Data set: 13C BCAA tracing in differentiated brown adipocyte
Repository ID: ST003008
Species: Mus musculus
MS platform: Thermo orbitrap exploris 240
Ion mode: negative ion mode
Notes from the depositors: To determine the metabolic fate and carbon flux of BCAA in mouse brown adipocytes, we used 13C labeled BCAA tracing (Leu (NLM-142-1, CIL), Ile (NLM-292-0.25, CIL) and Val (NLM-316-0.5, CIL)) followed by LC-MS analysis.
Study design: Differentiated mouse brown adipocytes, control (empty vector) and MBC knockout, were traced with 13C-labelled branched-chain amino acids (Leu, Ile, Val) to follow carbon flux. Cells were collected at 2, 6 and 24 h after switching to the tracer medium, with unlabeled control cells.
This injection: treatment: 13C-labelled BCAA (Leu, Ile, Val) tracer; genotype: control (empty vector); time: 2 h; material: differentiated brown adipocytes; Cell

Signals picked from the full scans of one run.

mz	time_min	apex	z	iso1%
150.0157	4.96	2.1e5	-	-
273.0665	4.96	1.9e5	-	-
351.1322	4.96	1.7e5	-	-
258.0557	4.96	1.6e5	-	-
103.0037	4.96	1.6e5	-	-
336.0623	4.96	1.6e5	-	-
204.0641	4.96	1.6e5	-	-
165.0690	4.96	1.5e5	-	-
224.0677	4.96	1.5e5	-	-
411.1411	4.96	1.4e5	-	-
427.1186	4.96	1.1e5	-	-
256.0941	4.96	9.6e4	-	-
275.0345	4.96	9.5e4	-	-
222.0304	4.96	9.4e4	-	-
286.0505	4.96	8.8e4	-	-
171.1157	4.97	1.0e6	-	-
147.0452	4.97	9.6e5	1	11
204.0859	4.97	7.8e5	-	-
344.1347	4.97	6.5e5	1	15
114.9364	4.97	3.0e5	-	-
261.0414	4.97	2.7e5	-	-
288.0604	4.97	2.0e5	-	-
294.0404	4.97	2.0e5	-	-
324.0510	4.97	2.0e5	-	-
390.1433	4.97	2.0e5	-	-
116.9346	4.97	1.5e5	-	-
213.0517	4.97	1.5e5	-	-
249.0493	4.97	1.2e5	-	-
147.9466	4.97	1.2e5	-	-
203.0887	4.97	1.1e5	-	-
263.0384	4.97	1.1e5	-	-
321.0512	4.97	1.1e5	-	-
262.0488	4.97	1.1e5	-	-
368.1613	4.97	1.0e5	-	-
260.0597	4.97	1.0e5	-	-
195.0411	4.97	8.8e4	-	-
466.1299	4.97	8.8e4	-	-
170.1093	4.97	7.7e4	-	-
319.0899	4.97	7.4e4	-	-
283.0785	4.98	5.8e5	1	11
285.0859	4.98	4.1e5	1	10
383.1457	4.98	1.3e5	-	-
352.1850	4.98	1.3e5	-	-
254.1252	4.98	9.7e4	-	-
361.0715	4.98	8.6e4	-	-
203.0760	4.98	7.6e4	-	-
398.1235	4.98	7.4e4	-	-
154.0891	4.98	7.2e4	-	-
266.0631	5.00	4.5e5	-	-
239.0441	5.00	2.9e5	1	22
203.0676	5.00	2.6e5	-	-
256.0596	5.00	2.0e5	1	16
201.0881	5.02	1.4e5	-	-
83.0251	5.02	7.3e4	-	-
218.1105	5.05	1.1e6	-	-
130.0511	5.05	8.4e5	1	5
383.1305	5.05	6.6e5	1	16
278.1193	5.05	4.3e5	1	13
163.0716	5.05	2.8e5	-	-
86.0247	5.05	2.7e5	-	-
356.1114	5.05	2.5e5	1	17
235.1817	5.05	2.2e5	-	-
144.0303	5.05	2.2e5	-	-
132.8680	5.05	2.0e5	-	-
293.1761	5.05	1.8e5	1	27
208.9346	5.05	1.8e5	-	-
170.8332	5.05	1.2e5	-	-
269.0880	5.05	1.2e5	-	-
274.1427	5.05	1.1e5	-	-
134.8649	5.05	1.0e5	-	-
176.1000	5.05	1.0e5	-	-
380.1558	5.05	9.7e4	-	-
252.0645	5.05	9.7e4	-	-
221.8006	5.05	8.4e4	-	-
260.0722	5.05	8.3e4	-	-
323.1686	5.05	7.6e4	-	-
123.9021	5.06	8.2e5	-	-
282.0845	5.06	7.0e5	-	-
294.0969	5.06	6.1e5	1	7
146.0459	5.06	6.0e5	-	-
279.0836	5.06	5.6e5	-	-
367.1050	5.06	5.6e5	1	14
295.2044	5.06	4.8e5	-	-
285.0941	5.06	4.8e5	1	9
71.0139	5.06	4.1e5	-	-
371.1900	5.06	3.7e5	-	-
161.0455	5.06	3.7e5	-	-
355.2123	5.06	3.6e5	-	-
283.0299	5.06	3.5e5	-	-
308.0561	5.06	3.4e5	-	-
232.0954	5.06	3.4e5	-	-
125.9003	5.06	3.1e5	-	-
113.0245	5.06	3.0e5	-	-
396.1506	5.06	2.7e5	-	-
217.0910	5.06	2.5e5	-	-
143.0350	5.06	2.2e5	-	-
172.9579	5.06	2.1e5	-	-
234.0845	5.06	2.1e5	-	-
345.0796	5.06	1.8e5	-	-
258.0751	5.06	1.8e5	-	-
